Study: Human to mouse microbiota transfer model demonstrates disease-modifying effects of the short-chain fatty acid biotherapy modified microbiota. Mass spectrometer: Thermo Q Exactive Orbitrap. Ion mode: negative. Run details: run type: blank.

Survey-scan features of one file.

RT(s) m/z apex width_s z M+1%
780 601.801 2.1e5 88 - -
782 874.697 1.3e5 19 - -
784 506.831 1.0e6 193 - -
784 696.772 1.7e5 76 - -
784 830.723 1.3e5 25 - -
785 654.784 2.7e5 125 - -
785 100.979 1.5e5 10 - -
785 208.954 1.2e5 17 - -
786 158.976 1.6e5 197 - -
789 100.988 3.0e5 12 - -
789 548.817 1.8e5 69 - -
790 306.897 1.2e5 151 - -
791 180.958 6.8e5 193 1 15
791 142.963 1.2e5 123 - -
793 100.997 2.0e5 8 - -
794 156.943 1.3e6 237 - -
794 866.711 1.3e5 46 - -
795 568.825 1.2e5 17 - -
801 621.798 1.2e5 27 - -
803 417.855 3.0e5 80 - -
803 515.828 1.7e5 63 - -
804 495.835 2.5e5 176 - -
806 568.812 1.3e5 31 - -
807 100.973 1.5e5 9 - -
808 409.866 2.9e5 218 - -
808 450.841 2.9e5 87 - -
808 442.852 2.3e5 52 - -
809 503.823 1.8e5 57 - -
810 556.805 1.5e5 53 - -
811 682.766 1.3e5 57 - -
814 356.884 3.3e5 101 - -
815 364.873 3.9e5 89 - -
815 609.787 1.4e5 38 - -
820 258.909 1.7e5 81 - -
822 303.902 3.1e5 93 - -
822 545.809 1.4e5 57 - -
824 344.877 5.0e5 88 - -
824 397.859 3.4e5 99 - -
824 311.891 3.1e5 101 - -
824 462.845 1.7e5 71 - -
825 389.872 3.3e5 225 - -
826 576.802 1.2e5 65 - -
828 470.836 1.4e5 71 - -
829 336.888 3.8e5 74 - -
830 492.827 1.7e5 56 - -
830 283.906 1.5e5 55 - -
834 606.778 1.6e5 68 - -
837 291.895 4.3e5 97 - -
837 250.920 2.8e5 86 - -
838 500.814 2.9e5 105 - -
839 459.839 1.3e5 56 - -
840 418.866 2.0e5 106 - -
841 353.876 2.5e5 77 - -
841 512.820 1.3e5 57 1 41
841 467.828 1.3e5 60 - -
842 238.913 1.5e5 86 - -
843 352.894 1.9e5 169 - -
846 439.844 1.5e5 67 - -
847 386.862 1.9e5 70 - -
849 239.930 1.5e5 77 - -
853 394.850 4.6e5 111 - -
853 333.880 2.4e5 75 2 23
853 447.832 1.2e5 73 - -
855 414.846 1.5e5 89 - -
857 406.858 2.0e5 67 - -
857 103.999 1.6e5 229 - -
861 456.832 1.5e5 73 - -
862 434.842 2.5e5 108 - -
862 312.901 1.7e5 74 - -
865 145.050 2.1e5 58 - -
866 300.894 2.6e5 70 - -
868 328.878 5.1e5 180 - -
869 341.868 2.1e5 79 - -
870 361.864 2.0e5 83 - -
870 308.882 2.0e5 83 - -
873 96.970 5.9e5 236 - -
874 98.967 2.7e5 237 - -
874 288.886 2.6e5 82 - -
877 227.916 1.8e5 66 - -
879 235.904 1.5e5 69 - -
882 165.019 2.4e5 119 1 9
882 172.958 3.3e5 130 - -
887 247.912 2.4e5 72 - -
898 255.900 1.9e5 78 - -
903 350.869 2.5e5 92 - -
903 416.841 1.6e5 110 - -
905 148.962 1.5e5 92 - -
905 352.863 1.3e5 130 - -
908 310.877 2.6e5 57 - -
910 349.854 1.3e5 40 - -
911 450.815 1.4e5 44 - -
912 516.788 1.3e5 39 - -
916 244.905 3.4e5 58 - -
916 432.815 1.3e5 33 - -
917 410.823 2.6e5 43 - -
920 366.844 1.7e5 38 - -
925 344.852 2.1e5 54 - -
929 98.967 2.0e5 13 - -
929 448.789 1.3e5 34 - -
930 326.851 2.4e5 43 - -
